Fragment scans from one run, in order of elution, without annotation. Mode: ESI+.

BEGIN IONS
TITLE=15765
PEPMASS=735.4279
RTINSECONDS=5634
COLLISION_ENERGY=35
485.2347 37
491.2532 100
492.2104 5
END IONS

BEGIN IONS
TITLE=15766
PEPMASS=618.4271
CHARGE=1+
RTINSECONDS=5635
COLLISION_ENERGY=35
179.0700 23
255.2592 20
256.2396 23
275.3448 27
341.4067 18
355.3018 19
361.1597 20
377.2197 25
399.2994 37
405.4272 31
427.3625 54
527.1882 29
558.4615 20
561.5211 40
568.2242 22
573.1178 37
583.5450 89
601.2969 100
END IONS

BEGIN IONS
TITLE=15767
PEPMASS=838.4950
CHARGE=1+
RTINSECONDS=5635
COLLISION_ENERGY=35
335.1350 22
343.2642 31
352.3510 25
455.1738 23
526.1543 32
573.7643 23
618.8495 100
621.2183 38
640.8027 34
641.8892 25
651.9810 24
664.5762 38
676.3655 24
704.2924 72
774.1827 29
785.5857 82
792.3619 51
802.6092 21
END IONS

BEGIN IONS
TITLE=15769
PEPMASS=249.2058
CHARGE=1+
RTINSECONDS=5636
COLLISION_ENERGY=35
100.9093 4
114.9998 23
116.9638 12
173.0434 100
174.9325 7
193.1367 4
207.1564 3
231.0579 18
234.1034 15
END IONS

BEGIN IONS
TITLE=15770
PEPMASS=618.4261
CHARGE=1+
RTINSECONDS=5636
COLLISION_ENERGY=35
221.0870 20
262.2098 16
342.2061 17
383.1883 19
402.2691 17
415.3172 17
426.3033 21
427.3000 58
428.9138 22
433.3063 24
447.3876 16
457.2119 22
475.4470 16
545.3582 15
550.6351 37
559.4677 34
583.3911 100
601.5537 72
END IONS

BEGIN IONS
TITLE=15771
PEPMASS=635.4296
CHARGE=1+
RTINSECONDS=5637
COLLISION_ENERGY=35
263.1227 12
278.9989 15
294.8842 18
322.6541 11
333.0168 11
337.2049 12
367.1906 27
414.3788 13
422.6754 20
465.4421 12
548.3258 20
569.3939 11
576.7624 19
577.4617 43
590.4282 17
609.2324 12
618.4279 100
619.3944 25
END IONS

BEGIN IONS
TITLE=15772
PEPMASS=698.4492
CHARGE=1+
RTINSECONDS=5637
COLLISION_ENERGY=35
297.2161 13
317.1528 12
318.1158 10
352.3074 13
378.2314 13
429.0457 10
477.2084 10
491.6541 10
501.3918 100
519.3447 8
557.3924 8
624.5142 11
627.2284 10
645.4611 83
654.4467 8
663.2949 10
680.1974 33
681.5390 11
END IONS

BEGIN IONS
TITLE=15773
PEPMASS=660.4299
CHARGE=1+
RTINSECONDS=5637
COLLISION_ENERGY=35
229.1244 9
309.2110 9
463.3685 100
481.2786 8
519.5563 4
601.8942 3
607.4062 39
623.7143 5
624.8764 10
625.4855 4
642.3587 7
END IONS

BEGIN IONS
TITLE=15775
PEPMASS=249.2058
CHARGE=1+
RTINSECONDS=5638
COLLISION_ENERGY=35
100.9732 8
114.8778 34
116.9920 14
173.0184 100
174.8944 8
207.1467 5
231.0683 14
234.1455 10
END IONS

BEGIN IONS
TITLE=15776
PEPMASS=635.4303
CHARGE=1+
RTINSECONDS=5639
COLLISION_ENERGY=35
207.0373 24
251.2981 22
308.1565 20
309.8457 21
336.0453 50
355.4217 28
431.4044 22
436.4202 20
495.4059 74
505.9926 31
508.0334 29
564.8110 22
569.2230 27
576.2675 33
577.4645 56
579.3308 20
600.4788 37
618.3248 100
END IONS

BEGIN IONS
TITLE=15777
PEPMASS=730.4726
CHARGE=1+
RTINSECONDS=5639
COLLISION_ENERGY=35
365.2536 13
455.1685 16
477.4203 14
484.5028 11
503.4082 75
523.4489 12
533.5137 27
534.6132 39
535.4257 85
620.3683 29
627.3162 16
657.8449 12
665.2021 14
679.3554 100
696.4852 30
697.1523 21
714.4515 38
715.4439 18
END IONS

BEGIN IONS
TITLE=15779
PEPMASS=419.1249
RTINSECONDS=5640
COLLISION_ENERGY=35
152.9877 17
195.2029 17
197.0874 39
268.2570 15
271.1630 35
286.9845 17
317.1569 29
318.9319 17
325.2935 19
329.1379 20
345.2276 43
351.1144 35
362.9905 36
369.1714 21
375.4474 16
400.4429 100
401.4281 94
402.1841 20
END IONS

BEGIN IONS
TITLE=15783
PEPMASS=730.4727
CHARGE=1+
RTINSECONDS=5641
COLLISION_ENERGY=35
212.1817 8
419.1395 10
447.3333 8
452.3999 7
500.7211 8
501.6814 42
502.5936 40
503.4544 25
533.5634 16
534.6666 24
535.4030 80
620.5789 15
643.3724 11
645.4719 7
665.2686 10
679.3678 100
697.0567 44
714.4858 28
END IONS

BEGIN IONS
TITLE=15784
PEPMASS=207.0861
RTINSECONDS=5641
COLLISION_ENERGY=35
82.8958 4
88.9978 12
95.0370 5
111.0094 5
118.9975 5
122.9650 28
128.9416 12
132.9405 38
137.0301 4
145.0839 17
146.9188 23
149.0463 7
151.0590 58
161.0772 7
165.1154 4
176.1110 9
179.0098 5
189.0529 100
END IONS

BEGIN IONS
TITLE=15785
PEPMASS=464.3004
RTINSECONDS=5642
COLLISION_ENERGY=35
209.0890 11
257.0924 12
259.3224 9
280.2801 8
319.8133 35
322.2464 10
333.0591 8
356.4241 9
364.2567 13
402.9033 20
404.2477 18
420.8759 11
422.3047 11
427.3447 12
428.1858 15
432.6733 16
446.3403 100
447.1493 14
END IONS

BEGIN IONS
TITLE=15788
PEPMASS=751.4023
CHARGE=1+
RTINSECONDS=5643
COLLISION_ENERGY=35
263.1836 37
380.2100 33
399.0737 46
477.5470 38
502.3635 54
507.2094 54
508.2834 63
572.4315 38
590.0140 100
595.1502 55
678.1912 43
692.7439 34
693.8807 30
705.4514 59
716.3750 32
722.4261 38
734.1690 32
734.7892 46
END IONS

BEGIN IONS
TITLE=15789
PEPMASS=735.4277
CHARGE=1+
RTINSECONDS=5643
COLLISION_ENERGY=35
485.2702 30
486.3920 23
491.2474 100
492.4188 82
718.2960 3
END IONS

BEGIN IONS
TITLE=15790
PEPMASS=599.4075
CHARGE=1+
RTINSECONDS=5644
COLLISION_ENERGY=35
192.9719 8
220.9682 12
223.2004 8
225.0229 8
235.1829 14
262.8170 13
303.2355 9
409.2362 12
430.7678 10
499.2880 15
507.4405 8
515.4169 12
525.4050 11
539.3779 16
541.4399 10
553.4023 9
563.4542 22
581.3591 100
END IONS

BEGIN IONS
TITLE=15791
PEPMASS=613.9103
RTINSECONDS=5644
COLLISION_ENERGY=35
208.9615 18
293.3315 19
297.0616 31
327.0354 39
369.2085 17
409.3208 38
415.4154 18
425.0537 37
437.4338 19
481.2884 27
539.3165 36
553.1614 35
555.3008 46
571.4331 26
578.0106 35
585.6288 18
595.2403 100
596.0840 22
END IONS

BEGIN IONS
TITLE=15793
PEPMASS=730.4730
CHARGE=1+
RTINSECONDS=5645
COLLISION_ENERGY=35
445.3418 4
475.3363 5
483.3666 8
501.4520 71
533.3306 100
609.3807 3
627.2475 11
645.4119 12
663.2930 8
677.3719 94
694.2869 5
695.0879 37
END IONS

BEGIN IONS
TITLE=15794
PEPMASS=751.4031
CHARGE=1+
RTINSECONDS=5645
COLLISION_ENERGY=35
311.3878 15
364.3767 18
385.4194 15
416.1330 15
507.3940 36
508.2998 34
547.6695 14
562.3944 17
564.3643 19
566.3312 19
590.2656 31
634.4284 24
649.1630 15
678.3133 29
691.5778 41
694.4927 15
717.3902 16
734.3889 100
END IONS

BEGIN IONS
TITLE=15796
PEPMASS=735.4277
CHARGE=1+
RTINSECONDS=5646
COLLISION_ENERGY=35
485.2360 39
486.1855 24
491.3361 100
492.3010 85
493.3542 6
704.7262 3
END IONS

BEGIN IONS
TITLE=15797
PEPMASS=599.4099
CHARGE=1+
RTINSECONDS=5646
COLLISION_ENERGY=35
221.0627 13
301.3256 15
337.3051 9
357.3344 11
377.1778 12
391.1567 9
397.2709 10
431.3594 12
439.4485 9
459.3547 13
467.3381 12
507.2468 10
535.2696 10
539.4339 10
541.4964 23
553.4490 11
563.5646 26
581.3914 100
END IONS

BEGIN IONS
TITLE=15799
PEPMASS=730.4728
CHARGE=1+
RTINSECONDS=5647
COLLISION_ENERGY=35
445.4447 3
475.4502 6
483.3764 8
501.4600 61
533.3468 100
627.4310 6
645.3102 16
663.0866 10
677.3353 97
694.2831 6
695.1093 36
711.5532 3
END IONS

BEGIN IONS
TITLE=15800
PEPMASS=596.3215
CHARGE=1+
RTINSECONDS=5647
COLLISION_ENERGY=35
183.0101 11
219.2096 13
301.8737 55
310.2920 61
351.3284 11
423.3834 10
424.2328 9
463.2006 9
464.0442 23
503.3322 9
508.4529 12
547.4127 9
549.9960 11
561.3430 17
565.3027 9
577.4886 18
578.3494 100
579.3050 31
END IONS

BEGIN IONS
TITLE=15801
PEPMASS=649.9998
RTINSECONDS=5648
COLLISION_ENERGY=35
323.0851 10
335.1736 18
365.0786 10
378.9440 11
431.3361 12
449.3104 14
457.6663 14
521.1234 14
535.5016 21
548.1783 13
561.2967 18
574.3813 10
575.3242 14
589.3837 29
590.6469 18
591.5419 18
593.4233 47
631.5265 100
END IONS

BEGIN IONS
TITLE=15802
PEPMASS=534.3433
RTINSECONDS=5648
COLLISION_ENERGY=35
205.2295 16
272.2485 15
318.9795 15
333.2761 15
365.2543 12
418.1710 19
434.4329 19
446.4037 16
461.3085 16
462.2348 19
474.4689 15
489.4288 76
490.3578 86
499.0294 29
502.2106 51
516.3922 100
517.0710 24
519.1356 15
END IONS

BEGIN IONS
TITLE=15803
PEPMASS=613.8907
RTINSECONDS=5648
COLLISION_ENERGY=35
277.1833 22
332.6549 16
384.0493 15
393.3732 13
395.0345 14
396.0918 20
440.6860 13
441.2979 15
481.5424 18
482.9744 41
508.4870 15
539.3655 29
553.5449 12
555.1293 28
577.5111 13
581.3143 22
595.4028 100
596.2498 15
END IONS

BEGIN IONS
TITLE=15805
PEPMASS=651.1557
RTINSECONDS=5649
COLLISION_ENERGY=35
271.0215 100
433.1080 5
519.0890 56
565.1587 6
END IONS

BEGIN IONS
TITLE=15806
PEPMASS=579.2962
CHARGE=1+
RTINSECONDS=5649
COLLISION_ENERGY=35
291.3410 23
349.2944 15
359.3462 15
363.3414 18
389.1194 16
419.2108 22
433.3555 18
449.0460 18
491.3348 16
502.4933 15
505.3643 39
517.4424 17
519.3967 51
521.3041 20
544.3300 18
560.4942 58
561.3675 100
562.7446 18
END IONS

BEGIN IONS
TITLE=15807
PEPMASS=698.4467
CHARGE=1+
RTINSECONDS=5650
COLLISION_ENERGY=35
349.2086 6
407.3433 7
419.0965 5
424.4680 5
489.2075 6
501.4005 100
518.0752 10
611.1683 4
627.2411 7
630.6675 5
638.3099 5
645.4554 39
662.3779 10
663.0354 12
663.7448 6
666.1943 8
679.4948 7
681.2698 6
END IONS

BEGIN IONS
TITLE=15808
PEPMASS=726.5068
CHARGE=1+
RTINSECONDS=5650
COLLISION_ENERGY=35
503.0775 34
506.6029 23
535.1791 19
591.1258 18
597.5185 94
626.0891 22
630.0757 25
647.4906 33
651.9434 33
655.1111 27
662.9151 22
668.4012 31
671.8682 23
689.2630 18
690.3206 52
695.5092 23
708.1728 100
709.3359 61
END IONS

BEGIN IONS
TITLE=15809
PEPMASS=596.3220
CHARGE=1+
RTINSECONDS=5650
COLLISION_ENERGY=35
289.2294 24
302.1500 100
449.4102 25
450.5453 32
464.2199 23
468.7636 33
482.1108 33
505.4666 21
509.4364 44
521.4769 21
525.3929 25
536.1870 21
536.8643 23
561.2017 23
565.4278 21
577.6791 38
578.4137 44
579.1467 75
END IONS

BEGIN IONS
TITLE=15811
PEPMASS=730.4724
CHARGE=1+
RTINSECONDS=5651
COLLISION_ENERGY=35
435.3912 7
484.5731 7
501.4594 19
502.3789 81
533.5623 40
534.4575 100
599.4396 8
627.3830 7
628.1342 8
646.0688 19
664.4556 11
671.7396 10
677.2857 33
678.4621 83
695.9130 35
697.4638 8
712.5300 8
713.5515 20
END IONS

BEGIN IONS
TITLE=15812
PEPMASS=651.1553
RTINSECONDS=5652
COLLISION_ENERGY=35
271.0309 100
433.1448 4
475.0466 4
519.1303 58
565.0214 5
632.6734 3
END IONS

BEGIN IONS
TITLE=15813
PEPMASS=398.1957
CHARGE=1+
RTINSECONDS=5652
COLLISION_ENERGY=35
120.0849 7
200.2338 11
209.2079 13
247.0710 11
257.0728 8
266.2291 8
277.2021 13
282.1501 19
338.0707 11
339.2044 11
351.4299 9
353.2498 13
362.9701 10
367.0779 24
370.4057 18
379.2895 29
380.2862 100
381.2310 24
END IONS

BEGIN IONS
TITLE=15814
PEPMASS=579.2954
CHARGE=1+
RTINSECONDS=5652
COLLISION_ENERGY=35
225.2107 23
297.1070 25
319.3887 22
321.2184 24
362.9149 26
392.3171 23
399.2587 32
407.2985 33
409.1879 32
449.3080 23
464.1207 22
489.2796 37
505.4029 28
519.3918 100
521.3991 30
537.2744 31
560.4547 85
561.3840 99
END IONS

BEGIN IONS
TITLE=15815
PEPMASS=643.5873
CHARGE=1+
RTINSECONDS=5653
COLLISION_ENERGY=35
226.0510 28
277.1361 30
281.0416 26
337.9120 28
386.7401 33
409.8212 27
461.3614 26
470.8948 27
497.5918 25
511.4976 26
525.4600 30
565.2567 33
569.2214 53
599.3393 34
607.6351 31
608.6772 41
625.5903 100
626.5002 32
END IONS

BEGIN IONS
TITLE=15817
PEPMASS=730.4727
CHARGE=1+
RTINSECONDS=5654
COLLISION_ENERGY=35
476.2924 9
484.2547 12
501.5851 42
502.5187 76
533.1699 33
534.3126 94
597.5650 7
619.3638 7
628.4612 12
646.0505 13
664.1800 18
673.4089 9
677.6312 23
678.4838 100
695.2386 23
695.9938 25
712.8347 8
713.6578 11
END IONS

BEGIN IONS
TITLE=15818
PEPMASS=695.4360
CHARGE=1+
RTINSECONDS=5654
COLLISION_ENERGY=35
235.2001 20
251.0162 17
283.1736 20
296.9446 28
311.1392 24
407.2534 17
477.4482 32
489.4928 17
507.3615 31
565.4261 27
607.4579 20
635.3963 57
637.5778 28
645.6101 19
659.5435 23
663.3215 44
677.2069 100
677.9578 30
END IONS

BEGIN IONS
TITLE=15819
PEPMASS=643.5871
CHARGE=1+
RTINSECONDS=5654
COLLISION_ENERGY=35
242.9536 25
281.2126 33
353.0203 23
377.2715 57
389.3138 34
393.0619 31
397.2229 30
455.0372 25
461.3284 33
525.5410 24
558.4882 25
579.4168 29
583.3658 29
585.4910 30
597.4857 28
607.8951 40
624.9114 59
625.6052 100
END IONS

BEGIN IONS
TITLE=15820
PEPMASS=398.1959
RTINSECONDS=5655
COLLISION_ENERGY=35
134.9274 30
222.1810 29
223.1104 26
239.3015 26
298.3040 35
299.1647 36
338.3215 34
339.3400 55
351.8398 25
355.2363 26
367.0693 58
369.3294 21
370.1593 32
371.1758 32
379.4274 100
380.3830 89
381.3360 63
388.9349 31
END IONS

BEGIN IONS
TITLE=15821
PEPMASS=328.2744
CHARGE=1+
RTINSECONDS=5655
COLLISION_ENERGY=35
213.9883 6
228.1389 3
250.2168 6
292.3035 5
297.1672 4
310.1722 100
END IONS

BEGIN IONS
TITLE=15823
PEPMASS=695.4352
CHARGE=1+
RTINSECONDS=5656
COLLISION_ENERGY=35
315.1066 16
441.3431 19
475.3580 24
477.4208 18
533.1769 17
551.2588 21
575.3065 17
633.3549 22
635.4860 54
637.6113 25
639.0803 19
645.2579 32
648.9671 24
659.4367 25
663.2800 100
676.7698 30
677.3859 57
678.0609 17
END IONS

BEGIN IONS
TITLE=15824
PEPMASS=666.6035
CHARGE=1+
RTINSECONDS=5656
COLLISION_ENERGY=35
279.0443 11
287.1817 18
311.1167 22
414.2059 13
428.9178 14
494.3038 15
504.4973 28
525.4028 27
535.1213 10
536.4046 10
580.3057 11
606.4958 28
610.4239 14
612.6887 11
619.6148 13
631.4612 10
648.4881 100
649.4348 21
END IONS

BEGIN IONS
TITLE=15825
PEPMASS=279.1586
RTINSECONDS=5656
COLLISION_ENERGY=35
109.8957 8
111.1024 4
123.0093 10
123.9078 5
135.0207 8
148.8894 100
167.0668 7
193.0535 9
204.9192 92
219.1799 12
221.1172 25
223.0951 25
236.2805 13
237.1887 9
243.1705 6
250.2829 9
251.1258 5
261.2239 39
END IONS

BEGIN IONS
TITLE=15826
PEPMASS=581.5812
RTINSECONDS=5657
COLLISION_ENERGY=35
237.0780 19
309.2155 17
327.2469 26
335.2945 17
355.3697 20
365.2625 17
379.0686 22
407.3694 36
437.0176 20
440.3777 21
493.4991 21
499.4012 18
519.4883 19
521.3582 39
522.6905 21
535.4280 17
536.7561 19
563.2343 100
END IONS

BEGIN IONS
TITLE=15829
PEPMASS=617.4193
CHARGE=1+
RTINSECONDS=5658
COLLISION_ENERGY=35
181.0886 10
207.1595 6
208.9352 6
265.1476 5
355.2911 6
365.2786 6
391.1163 8
395.3025 7
431.3822 16
455.4156 6
507.0521 6
523.5527 5
541.4304 5
557.5648 5
559.4016 15
581.4689 18
585.5749 5
599.3118 100
END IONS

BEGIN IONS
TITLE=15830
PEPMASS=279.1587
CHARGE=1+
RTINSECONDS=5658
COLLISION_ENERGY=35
109.8779 7
121.0026 6
131.1271 4
138.0412 4
149.0694 55
192.9402 8
201.0361 4
203.1623 8
204.7618 100
209.0916 4
219.1523 5
221.1708 21
223.0636 9
235.2588 8
237.2016 8
243.1441 4
251.2546 6
261.1553 28
END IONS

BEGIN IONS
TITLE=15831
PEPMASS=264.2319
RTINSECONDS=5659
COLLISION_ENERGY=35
109.0278 3
149.0347 8
205.1371 100
222.0686 4
236.2092 6
246.1843 20
249.2225 7
END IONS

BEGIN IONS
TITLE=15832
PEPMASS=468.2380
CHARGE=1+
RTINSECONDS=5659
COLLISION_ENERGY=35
151.1191 43
165.1465 46
192.9378 53
194.1287 29
220.1283 28
234.9847 30
271.0453 28
338.2878 26
342.0522 24
350.1797 31
353.2827 31
408.3906 56
409.4972 24
410.4859 32
422.2854 27
433.1893 67
449.5285 100
450.3489 39
END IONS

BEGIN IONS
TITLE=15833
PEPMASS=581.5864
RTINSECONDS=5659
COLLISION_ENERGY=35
277.2728 16
287.0835 21
351.1082 15
355.3308 17
373.2713 31
377.2668 20
389.3843 25
407.4385 14
409.2505 13
423.0705 17
435.2821 21
440.5164 22
479.2549 14
493.3403 21
507.4968 22
521.3485 45
535.2924 16
563.3288 100
END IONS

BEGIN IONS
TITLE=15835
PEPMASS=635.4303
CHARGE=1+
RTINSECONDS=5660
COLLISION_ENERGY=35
298.3454 12
419.0876 11
445.3981 16
447.4626 10
449.2532 16
503.2145 10
517.6763 19
535.3784 11
547.4173 12
557.1765 18
573.3554 20
575.4123 30
577.2992 19
591.3633 16
599.2033 42
600.4411 11
617.4247 100
618.3505 16
END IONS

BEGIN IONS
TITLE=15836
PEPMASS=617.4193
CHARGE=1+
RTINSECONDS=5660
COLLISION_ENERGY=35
181.0573 6
209.1352 8
223.1712 11
329.3120 7
345.2650 6
355.1968 9
367.0615 7
377.3765 11
387.3252 7
391.3812 12
431.3824 43
525.2807 9
541.3055 6
549.9778 6
557.2625 7
559.3995 21
581.5129 11
599.3732 100
END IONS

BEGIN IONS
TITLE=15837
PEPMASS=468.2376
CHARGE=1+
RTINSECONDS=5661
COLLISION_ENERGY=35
164.8453 13
193.8052 15
234.2444 13
240.2186 13
258.9127 23
271.0452 12
294.3254 14
297.1438 20
378.3100 14
380.3698 14
385.2293 19
408.1822 13
414.2512 20
417.3616 12
431.2787 28
432.4508 14
449.3384 100
450.3031 36
END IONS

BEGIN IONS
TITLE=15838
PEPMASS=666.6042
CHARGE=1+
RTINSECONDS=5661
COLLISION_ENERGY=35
287.1561 12
311.2552 32
400.3116 15
494.2505 46
516.1011 17
525.3030 26
530.3169 12
533.3101 13
534.9312 31
578.2930 16
607.4545 21
608.3152 23
612.9921 29
620.5585 12
630.5051 17
631.3710 30
648.3486 100
649.3373 65
END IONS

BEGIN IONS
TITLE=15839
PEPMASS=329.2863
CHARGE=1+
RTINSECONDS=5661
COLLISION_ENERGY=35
153.0958 4
174.9180 4
181.1115 6
183.0574 6
185.1332 5
187.1554 3
197.0117 4
201.0237 6
215.1912 4
249.2724 6
250.8215 16
252.9152 20
255.0838 13
271.0892 4
293.2403 8
297.0199 13
298.1418 4
311.1144 100
END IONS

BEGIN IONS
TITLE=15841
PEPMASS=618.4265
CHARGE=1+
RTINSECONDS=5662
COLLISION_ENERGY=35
193.1685 12
209.1945 11
221.0662 18
225.1930 19
233.1738 13
255.2413 22
270.1835 16
273.0989 14
313.3776 13
383.4542 13
414.3850 15
432.4026 15
490.3152 25
526.1806 14
564.6365 12
567.5020 12
582.2976 89
600.3422 100
END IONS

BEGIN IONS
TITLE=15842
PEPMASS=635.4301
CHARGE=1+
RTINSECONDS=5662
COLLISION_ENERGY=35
307.1353 12
310.9998 14
337.2462 17
339.2231 15
405.4697 13
417.3443 16
431.3480 15
461.2037 19
477.4149 13
491.4521 15
547.4750 33
575.0286 16
575.8061 25
577.5068 14
579.0654 12
599.5831 28
617.4667 100
618.4005 41
END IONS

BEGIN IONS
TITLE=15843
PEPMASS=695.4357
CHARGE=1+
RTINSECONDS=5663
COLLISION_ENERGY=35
238.1751 13
419.2869 14
426.0872 22
475.3604 24
524.2359 18
534.1255 20
566.2574 26
584.3027 24
596.1912 22
600.1661 15
608.4285 31
624.2701 16
635.0481 15
653.5215 32
664.8411 32
677.6196 17
678.5957 100
679.5849 35
END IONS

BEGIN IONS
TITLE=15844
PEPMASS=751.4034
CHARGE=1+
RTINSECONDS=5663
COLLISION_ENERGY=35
335.0435 25
369.2545 28
473.4317 46
491.3160 24
503.4238 25
507.1544 100
517.5143 37
536.7534 35
563.5958 24
567.4758 45
581.0516 28
589.3113 69
607.2001 71
691.5944 33
715.0750 29
715.8474 26
732.6506 47
733.5327 76
END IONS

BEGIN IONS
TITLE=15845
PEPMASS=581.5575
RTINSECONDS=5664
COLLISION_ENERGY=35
235.2072 16
286.9363 15
365.2149 16
381.3219 19
385.3973 14
395.2043 18
433.2772 17
440.5394 24
449.3237 35
465.5538 15
477.4507 19
481.3956 22
521.3079 52
523.4182 22
535.5033 21
545.4022 30
563.0899 100
563.7382 54
END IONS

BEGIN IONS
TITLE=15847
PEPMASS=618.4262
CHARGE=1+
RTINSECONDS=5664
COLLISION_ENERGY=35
181.1321 9
209.2354 12
221.0607 16
225.1536 15
232.9757 17
274.3427 8
275.2299 8
289.0446 12
337.3088 10
383.1167 14
414.2546 22
432.3767 11
490.2845 25
498.2951 8
515.8548 10
567.3339 15
582.2979 61
600.4500 100
END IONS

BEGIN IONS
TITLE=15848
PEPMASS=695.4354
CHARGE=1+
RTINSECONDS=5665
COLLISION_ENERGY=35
371.2259 18
379.3013 39
395.4100 20
446.1586 19
463.2531 18
524.3992 19
534.4585 22
548.4973 17
610.4127 29
636.4074 34
637.5593 23
638.4130 17
648.5504 45
651.9734 20
664.4388 29
665.3206 29
678.2933 100
679.2878 43
END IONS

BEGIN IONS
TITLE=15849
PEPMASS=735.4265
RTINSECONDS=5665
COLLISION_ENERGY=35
485.2590 34
491.2797 100
717.3968 4
END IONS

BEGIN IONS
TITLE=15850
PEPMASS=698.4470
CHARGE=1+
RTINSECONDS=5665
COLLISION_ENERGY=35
405.0980 4
422.7440 6
484.5172 9
501.4073 22
502.4415 100
509.1933 4
541.5008 4
551.4626 5
581.4314 5
609.2979 4
610.2437 6
625.4091 4
628.3973 8
639.5847 7
646.2770 73
646.9467 7
664.0723 42
681.5366 20
END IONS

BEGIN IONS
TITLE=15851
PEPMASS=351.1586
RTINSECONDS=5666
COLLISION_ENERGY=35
177.0232 49
187.1049 5
190.9908 100
192.9809 19
217.0673 6
229.1000 32
293.0881 5
323.1229 17
333.1539 16
END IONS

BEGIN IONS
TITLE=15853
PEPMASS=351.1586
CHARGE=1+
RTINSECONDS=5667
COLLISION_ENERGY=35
177.0155 46
187.0729 5
190.9949 100
193.0349 23
217.0793 5
229.0800 34
293.1596 4
323.1310 16
333.2822 17
END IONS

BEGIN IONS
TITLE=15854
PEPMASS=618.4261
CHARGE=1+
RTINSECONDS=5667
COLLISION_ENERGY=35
255.1000 11
262.9807 15
274.0813 11
303.0494 11
349.2549 11
383.7928 19
410.4627 12
414.3248 12
415.3419 14
417.0644 13
519.4037 13
557.5226 12
559.4299 30
561.2407 14
565.4506 13
583.3066 81
584.3474 17
601.3610 100
END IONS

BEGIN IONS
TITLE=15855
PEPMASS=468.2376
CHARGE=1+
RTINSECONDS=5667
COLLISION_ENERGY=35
181.0354 19
225.2844 17
237.2477 29
267.1824 27
297.0843 49
305.2209 53
317.3543 22
351.2545 26
355.1177 17
369.1591 43
381.2373 31
407.3801 23
409.3920 40
411.3787 24
421.1670 42
422.9334 32
450.7664 100
451.4563 85
END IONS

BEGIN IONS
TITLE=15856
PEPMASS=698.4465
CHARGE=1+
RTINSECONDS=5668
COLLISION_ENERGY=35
236.8534 6
267.1048 6
283.0764 6
484.5622 10
501.4408 24
502.4471 100
529.4433 5
540.4899 8
569.3790 5
603.8083 5
622.3436 7
625.4771 6
638.8672 5
645.1631 6
646.3394 79
664.2678 30
680.4872 6
681.4337 14
END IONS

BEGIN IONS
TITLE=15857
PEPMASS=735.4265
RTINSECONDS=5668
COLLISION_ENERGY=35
485.3049 47
491.2884 100
717.4442 3
END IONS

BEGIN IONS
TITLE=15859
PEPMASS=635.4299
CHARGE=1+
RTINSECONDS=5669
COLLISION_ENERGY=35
219.1355 12
233.1560 11
251.2955 14
299.2105 12
318.8597 12
341.2329 41
368.9672 10
438.0939 9
446.2398 9
482.5634 16
495.4882 31
528.4597 56
529.0897 40
547.0622 14
591.3592 10
601.2453 11
618.3268 100
619.2559 12
END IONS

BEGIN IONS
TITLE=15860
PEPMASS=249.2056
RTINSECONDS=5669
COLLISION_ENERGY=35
100.8637 6
104.9636 3
114.9104 32
116.9863 15
123.1301 3
133.0396 4
172.9200 100
174.9689 5
188.9995 4
191.0949 5
207.1237 5
221.1656 5
230.9970 18
END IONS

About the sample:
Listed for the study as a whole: Petroselinum crispum, blank sample
Acquired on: LTQ-FT (Thermo Fisher Scientific)
Run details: tissue: shoot; cultivar: Paramount; organism: Petroselinum crispum; treatment: greenhouse grown
Title: LC-MS analysis of parsley
